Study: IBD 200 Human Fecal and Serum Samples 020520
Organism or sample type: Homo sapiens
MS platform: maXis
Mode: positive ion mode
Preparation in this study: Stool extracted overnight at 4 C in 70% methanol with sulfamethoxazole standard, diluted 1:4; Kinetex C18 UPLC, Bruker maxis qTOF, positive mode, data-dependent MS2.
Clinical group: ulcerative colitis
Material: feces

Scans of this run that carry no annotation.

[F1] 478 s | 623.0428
Peak m/z   rel_int %
269.941    5
289.946    5
331.955    9
351.959    5
393.970    13
413.977    13
415.975    11
455.989    15
457.986    8
475.993    21
477.990    31
540.007    100
541.008    11
558.016    31

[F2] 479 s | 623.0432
Peak m/z   rel_int %
125.990    6
289.946    4
291.938    4
331.954    6
351.959    5
352.947    4
353.959    4
371.969    5
393.968    16
394.974    4
413.978    13
414.963    4
415.975    14
455.986    12
457.983    6
475.996    12
477.993    25
540.006    100
541.014    6
558.016    24
602.022    5

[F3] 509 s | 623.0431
Peak m/z   rel_int %
125.992    5
186.962    4
245.937    4
289.943    5
290.927    5
311.946    5
353.956    4
393.971    19
411.985    4
413.977    23
415.971    14
416.955    4
455.987    21
457.983    5
475.997    18
477.990    38
478.994    5
540.004    100
541.007    13
558.017    30
559.022    4

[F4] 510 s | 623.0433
Peak m/z   rel_int %
269.936    6
274.934    5
287.944    6
289.940    7
291.942    5
329.958    5
331.954    8
351.961    11
353.955    7
393.971    28
413.976    12
415.973    10
455.989    21
457.981    7
475.994    23
477.990    37
540.006    100
541.011    10
558.015    35
559.014    5

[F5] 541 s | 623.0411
Peak m/z   rel_int %
123.042    4
158.964    4
200.955    3
204.970    3
269.934    5
274.928    4
289.942    5
331.949    4
353.952    4
371.968    3
393.972    18
413.979    14
415.973    9
455.985    17
456.991    3
457.991    5
475.992    15
476.996    3
477.990    25
478.982    4
540.005    100
541.003    10
558.019    27
559.013    5
560.015    4
623.033    82

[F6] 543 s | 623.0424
Peak m/z   rel_int %
289.942    10
290.931    5
291.937    5
292.919    4
331.954    10
333.950    5
351.961    12
352.950    4
391.970    6
393.970    20
394.979    4
395.972    6
413.975    20
415.975    10
416.968    7
455.990    25
456.991    5
457.983    7
475.994    24
477.989    36
519.995    5
540.006    100
541.006    15
558.016    33

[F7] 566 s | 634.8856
Peak m/z   rel_int %
193.079    3
205.082    4
226.954    7
249.116    4
271.116    7
277.113    3
295.159    6
345.153    4
362.848    5
363.856    4
498.834    4
631.365    3
631.415    5
631.462    4
631.491    5
633.151    100
633.329    5

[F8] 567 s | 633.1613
Peak m/z   rel_int %
90.976     5
123.039    8
197.077    9
277.142    7
287.005    4
293.136    8
358.060    4
363.176    4
630.477    4
631.481    9
633.152    100

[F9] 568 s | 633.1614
Peak m/z   rel_int %
90.977     45
113.056    40
121.065    43
123.040    84
158.963    65
193.083    52
209.074    57
226.951    100
233.036    54
239.091    46
247.130    57
253.103    42
275.169    47
294.867    99
351.178    50
631.382    69
631.416    60
631.462    89

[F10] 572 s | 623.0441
Peak m/z   rel_int %
123.042    17
181.079    6
191.070    4
221.113    4
237.113    4
242.845    4
263.125    4
277.137    4
287.953    4
291.939    6
292.924    5
295.148    4
351.950    5
353.954    5
354.941    5
371.966    5
393.974    15
395.964    6
413.976    11
415.973    15
455.985    13
456.991    4
457.986    7
475.994    20
477.989    33
495.998    5
540.007    100
541.013    8
558.019    30
559.017    4
619.476    4

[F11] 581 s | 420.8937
Peak m/z   rel_int %
80.947     62
82.945     15
90.975     85
121.062    19
123.040    100
123.080    13
137.057    30
158.963    44
163.072    30
179.066    18
181.083    20
184.888    21
193.082    33
195.097    21
197.076    13
209.079    22
216.922    23
223.096    15
226.952    23
233.114    14
235.130    26
237.109    45
249.110    17
251.123    19
253.104    13
265.101    16
291.155    13
293.135    23
295.152    17
361.270    12
363.165    12
419.164    12
419.202    25
419.244    20
419.276    31
419.315    19

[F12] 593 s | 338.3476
Peak m/z   rel_int %
67.054     25
69.069     80
70.073     13
71.086     20
72.044     8
72.081     14
79.053     32
81.069     50
83.049     11
83.085     100
84.086     11
85.100     11
86.060     38
86.097     11
91.053     9
93.069     66
95.085     63
97.064     46
97.100     75
100.075    39
107.085    63
109.101    32
111.079    52
111.117    22
114.091    37
121.101    48
125.094    22
128.105    23
135.116    61
139.111    24
142.119    13
149.131    27
163.147    13
167.142    10
170.153    12
296.332    12

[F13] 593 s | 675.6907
Peak m/z   rel_int %
83.084     5
95.084     2
97.100     5
100.077    3
111.116    5
121.101    2
123.041    2
125.092    3
128.107    5
137.132    3
139.146    3
142.121    3
149.132    4
156.135    3
158.961    3
163.151    5
167.141    2
170.152    3
184.169    5
198.183    5
200.950    4
207.216    2
209.074    3
212.200    2
226.950    3
240.229    4
254.246    3
303.307    7
304.308    4
321.315    22
322.318    8
336.926    3
338.341    100
339.345    20
340.350    3
673.500    2

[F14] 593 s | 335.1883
Peak m/z   rel_int %
57.069     9
67.054     12
69.069     61
71.086     27
72.044     15
72.082     11
79.053     32
81.069     65
83.049     11
83.085     100
86.059     17
91.054     16
93.069     50
95.085     87
97.064     39
97.101     69
100.075    37
100.111    9
107.084    49
109.099    37
111.081    28
111.116    25
114.089    32
121.100    51
123.115    9
125.096    27
128.106    22
135.115    61
139.111    13
142.121    12
149.132    29
153.126    27
163.145    13
296.329    19
303.305    12
320.335    10

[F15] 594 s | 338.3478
Peak m/z   rel_int %
67.054     17
69.070     84
71.085     22
72.044     8
72.080     11
79.054     35
81.069     50
83.049     14
83.085     100
85.101     8
86.060     26
86.096     11
91.054     12
93.069     70
95.085     74
96.086     8
97.064     46
97.100     67
100.075    40
107.085    50
109.100    37
111.080    44
111.116    18
114.091    34
121.101    53
123.116    14
125.095    29
128.106    17
135.116    59
139.111    14
142.121    12
149.132    25
153.127    12
163.147    13
296.330    17
321.314    9

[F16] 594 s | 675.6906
Peak m/z   rel_int %
69.070     2
81.069     2
83.086     5
95.084     5
97.101     9
107.085    3
109.099    7
111.080    4
111.116    8
114.091    3
128.107    5
135.117    4
139.112    3
142.123    4
149.131    7
153.126    3
163.151    4
170.153    6
184.169    3
199.189    2
200.950    6
209.188    3
212.201    4
219.211    3
226.216    3
240.232    5
254.249    2
268.266    3
282.280    3
303.306    13
304.307    6
321.317    23
322.318    8
338.341    100
339.345    27
340.345    3

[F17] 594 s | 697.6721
Peak m/z   rel_int %
90.975     3
123.040    8
137.057    4
158.963    11
179.068    3
181.081    5
193.083    4
195.101    3
197.074    5
200.944    2
221.110    3
226.950    13
239.086    3
241.105    4
251.122    5
253.110    3
267.118    4
269.137    3
295.148    2
324.157    3
325.161    2
335.176    2
360.323    100
361.326    33
375.200    3
381.185    3
395.231    3
437.199    3
694.474    3
695.377    3

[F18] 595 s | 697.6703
Peak m/z   rel_int %
69.071     3
90.974     4
123.041    8
137.057    5
158.964    6
164.080    5
175.030    3
179.067    4
184.886    5
197.080    5
200.952    5
216.926    4
218.921    9
226.951    14
233.153    3
237.106    7
252.878    4
265.136    4
293.164    3
353.200    4
360.324    100
361.326    13
423.179    3
443.221    5
567.294    4
694.501    4

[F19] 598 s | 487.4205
Peak m/z   rel_int %
109.100    50
123.042    91
137.056    100
147.001    42
209.076    36
225.070    41
266.101    36
289.146    44
431.349    51
485.387    81

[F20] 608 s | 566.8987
Peak m/z   rel_int %
123.038    8
125.019    6
137.058    10
158.962    24
159.967    7
179.063    11
179.105    7
193.085    5
221.116    7
226.950    100
227.952    9
249.110    6
251.120    8
253.099    8
267.120    9
269.140    6
295.110    6
337.162    5
379.173    6
391.243    6
439.202    7
563.312    6
564.432    6
565.244    7
565.306    8

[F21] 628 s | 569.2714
Peak m/z   rel_int %
90.976     27
123.041    19
125.020    8
137.054    9
158.964    54
161.093    6
177.090    7
179.066    6
181.078    6
184.888    10
193.083    8
195.100    14
209.075    6
226.878    7
226.951    100
238.113    6
249.110    10
253.137    5
284.296    7
293.136    7
294.860    6
295.160    6
381.185    6
566.312    6

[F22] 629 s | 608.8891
Peak m/z   rel_int %
123.040    19
152.047    7
158.964    6
179.067    7
184.886    6
192.105    6
193.079    5
195.097    7
197.075    6
200.951    100
207.094    5
209.076    9
226.948    12
235.095    5
235.129    8
237.109    12
251.122    8
277.141    6
293.138    8
307.153    17
322.134    5
323.145    9
336.923    9
339.139    5
349.158    5
359.179    6
365.157    7
397.182    5
605.449    10
607.328    5

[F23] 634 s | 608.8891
Peak m/z   rel_int %
123.041    20
158.966    11
181.085    7
193.086    8
195.099    9
197.081    10
200.951    100
216.918    9
221.114    8
226.952    20
235.096    5
237.107    13
239.090    6
251.124    13
263.131    8
278.143    6
307.151    10
309.133    7
311.143    10
320.866    7
323.152    14
336.930    17
351.173    9
365.192    6
391.205    6
423.183    6
481.234    10

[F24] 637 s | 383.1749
Peak m/z   rel_int %
80.947     17
83.060     29
90.975     18
111.079    9
121.061    47
123.042    100
124.046    11
135.077    20
137.055    41
163.073    28
164.079    14
165.049    11
177.088    15
179.070    27
181.083    20
184.892    18
191.066    10
193.084    16
195.099    19
197.081    13
209.079    43
221.117    10
223.094    20
237.111    23
249.106    11
251.087    12
251.127    15
253.103    21
255.117    12
265.103    10
267.119    11
293.133    10
293.174    11
321.165    8
323.143    12
381.189    29

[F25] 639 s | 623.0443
Peak m/z   rel_int %
90.975     10
123.042    16
125.989    10
158.961    28
193.080    10
195.096    8
197.076    9
198.077    10
200.951    26
209.077    15
216.920    17
226.950    51
237.113    12
238.932    10
249.107    15
265.135    9
307.123    9
321.241    9
327.137    11
353.196    10
369.189    9
391.977    8
393.967    28
413.984    11
415.967    9
475.990    30
476.965    9
477.989    31
540.005    100
541.005    24
558.016    20

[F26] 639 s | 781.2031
Peak m/z   rel_int %
123.045    47
137.056    45
195.099    43
200.948    46
205.045    33
216.923    66
218.922    52
221.114    34
226.947    100
234.912    31
237.107    37
279.159    42
300.056    29
345.206    37
351.183    29
378.922    40
408.832    35
423.196    36
425.193    33
435.260    32
441.208    34
455.183    31
464.232    35
711.659    36
779.404    45

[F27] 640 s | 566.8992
Peak m/z   rel_int %
123.041    7
137.058    5
158.963    12
181.081    5
195.100    5
209.074    4
216.923    6
221.114    4
223.096    6
226.950    100
231.059    5
237.111    12
249.113    4
253.101    4
255.114    4
283.112    4
293.167    5
294.942    4
297.131    4
303.159    4
311.149    8
321.214    4
323.159    5
362.925    14
363.105    4
363.927    4
365.194    6
381.188    4
430.918    5
433.111    4
495.225    4
506.225    4
563.386    6
564.320    4
565.280    9
565.323    11

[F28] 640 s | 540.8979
Peak m/z   rel_int %
121.063    4
123.039    9
137.055    5
164.078    4
179.069    7
181.081    12
193.080    4
197.079    7
200.950    100
209.079    12
211.095    6
216.920    7
221.111    8
223.097    6
226.952    13
237.107    13
253.104    5
253.145    8
279.154    5
281.133    5
295.148    7
307.159    4
309.137    5
311.143    5
311.187    4
311.289    4
336.928    29
339.139    5
349.189    5
351.178    5
353.190    5
354.158    4
409.220    4
538.267    10
538.310    8
539.283    24

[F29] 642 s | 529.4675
Peak m/z   rel_int %
90.975     100
121.063    13
123.041    31
137.054    28
158.964    48
159.968    14
163.069    15
181.082    11
184.979    11
197.076    22
200.954    28
226.950    12
229.103    14
236.136    11
237.108    28
253.140    12
267.120    12
295.150    23
353.156    11
387.252    14
526.298    12
527.414    16
527.450    25

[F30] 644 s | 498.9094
Peak m/z   rel_int %
90.975     20
121.062    5
123.041    10
151.076    4
158.963    61
163.004    6
163.071    4
165.051    5
177.088    6
179.069    7
181.079    8
193.083    6
194.084    5
197.075    10
207.102    5
219.105    5
223.093    11
225.110    5
226.950    100
227.953    9
237.110    7
239.087    9
251.129    6
253.106    5
265.141    4
267.124    6
283.111    6
283.135    5
295.152    7
309.168    5
351.177    5
367.176    8
369.194    6
496.230    7
496.319    6
497.241    13

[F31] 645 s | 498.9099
Peak m/z   rel_int %
90.977     28
123.041    15
124.047    5
137.057    4
139.078    5
158.962    50
162.997    6
165.046    4
167.070    5
178.094    4
179.066    6
179.105    4
181.084    10
197.079    11
209.078    6
211.098    6
226.951    100
227.958    3
237.110    8
251.120    5
253.108    7
263.125    5
267.119    4
283.111    5
293.134    8
296.122    4
298.976    4
303.110    4
307.147    4
309.167    4
313.113    5
369.189    5
385.125    3
496.225    7
496.321    4
497.250    8

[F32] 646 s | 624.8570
Peak m/z   rel_int %
123.039    2
132.990    2
137.060    3
158.960    3
193.084    2
197.082    2
200.952    6
209.075    3
211.092    2
216.923    5
218.919    3
223.095    2
226.951    13
237.067    1
253.102    2
269.991    1
279.154    2
293.136    3
311.150    2
351.140    2
352.898    3
367.169    2
393.968    3
413.979    3
421.897    2
455.995    1
456.987    2
475.985    3
477.986    2
479.001    2
540.005    18
541.018    2
558.022    4
622.029    100
623.034    18
623.295    1

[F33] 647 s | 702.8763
Peak m/z   rel_int %
123.041    10
158.964    15
163.206    5
179.104    5
197.076    7
200.951    11
209.075    7
216.922    7
221.117    7
226.950    100
253.098    5
253.139    6
271.113    5
311.143    6
338.999    5
361.320    5
362.927    21
414.110    5
430.913    12
531.488    5
699.591    9
700.621    6

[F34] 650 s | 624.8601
Peak m/z   rel_int %
90.975     3
103.011    1
123.039    3
158.961    3
194.085    1
195.098    1
197.081    1
200.950    7
209.078    1
216.925    4
218.925    3
226.949    10
235.131    3
237.107    2
251.084    2
251.124    1
253.147    2
267.120    2
293.131    1
295.148    4
307.156    1
309.164    1
311.151    1
351.177    2
352.799    1
413.965    2
415.964    2
455.991    1
475.993    3
477.985    5
478.977    1
540.010    10
540.998    1
558.011    2
622.030    100
623.031    19

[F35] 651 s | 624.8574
Peak m/z   rel_int %
64.978     2
80.946     2
90.976     4
123.040    4
137.056    5
158.963    3
191.060    1
197.082    1
200.949    6
216.921    5
218.918    3
221.077    2
226.950    7
227.954    1
237.106    2
251.126    2
265.108    2
267.946    2
279.118    2
281.135    2
293.130    2
309.166    2
323.143    2
331.951    2
374.957    2
393.981    2
395.960    3
413.973    2
415.974    2
476.006    2
477.990    4
540.005    11
541.004    3
558.019    3
622.029    100
623.032    20

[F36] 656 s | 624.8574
Peak m/z   rel_int %
90.977     4
123.041    5
137.056    2
158.964    7
163.075    2
165.052    2
191.069    2
193.080    2
195.099    2
200.952    4
209.081    2
211.091    2
216.922    8
219.097    2
226.951    10
237.106    2
267.119    3
279.108    2
283.121    2
289.944    2
307.148    2
311.147    3
333.239    2
351.103    2
393.976    3
415.957    2
423.213    3
455.991    2
475.992    2
477.987    4
540.003    14
541.012    2
558.018    3
622.029    100
622.403    2
623.031    17

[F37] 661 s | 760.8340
Peak m/z   rel_int %
83.061     8
90.976     6
123.042    19
132.986    6
158.962    16
181.082    18
191.112    6
216.922    31
218.925    8
223.090    9
225.074    7
226.951    100
237.111    7
251.125    6
253.113    6
307.146    7
323.151    9
325.158    6
352.898    26
353.157    6
353.911    6
354.892    7
362.924    12
369.191    6
379.182    6
408.161    6
420.887    13
422.881    7
430.913    17
488.877    7
611.565    7
757.388    10
757.613    7
757.660    6
757.696    9
758.645    6

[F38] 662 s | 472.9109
Peak m/z   rel_int %
64.976     11
90.984     6
122.033    7
123.042    13
132.988    9
163.075    6
179.066    14
181.081    8
193.086    6
197.078    21
200.950    100
209.079    13
223.095    7
225.070    6
226.951    8
235.133    6
237.105    18
251.123    6
267.123    6
271.116    6
283.116    5
323.280    5
339.147    6
359.168    5
471.213    9
471.253    8
471.332    15

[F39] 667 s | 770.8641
Peak m/z   rel_int %
90.977     7
123.039    6
158.961    20
166.062    4
179.067    6
193.085    7
200.952    16
216.923    16
226.952    100
237.110    6
253.110    5
267.118    5
293.141    5
294.938    13
295.152    6
362.924    22
363.002    4
363.928    4
369.160    5
430.912    25
471.239    4
496.847    4
521.309    5
711.662    7
767.380    6
767.497    5
768.678    5

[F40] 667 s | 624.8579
Peak m/z   rel_int %
82.943     1
90.976     5
123.039    4
137.056    2
158.963    7
179.063    2
183.068    2
197.081    3
200.950    6
216.923    6
223.095    2
226.951    14
237.107    1
239.091    2
251.124    2
253.104    3
279.118    2
293.139    2
295.153    3
296.112    1
337.161    1
392.204    1
393.977    1
420.890    2
475.993    2
477.991    3
487.229    2
540.006    12
541.013    3
558.012    4
559.028    1
622.029    100
623.033    17
623.103    1
623.341    2
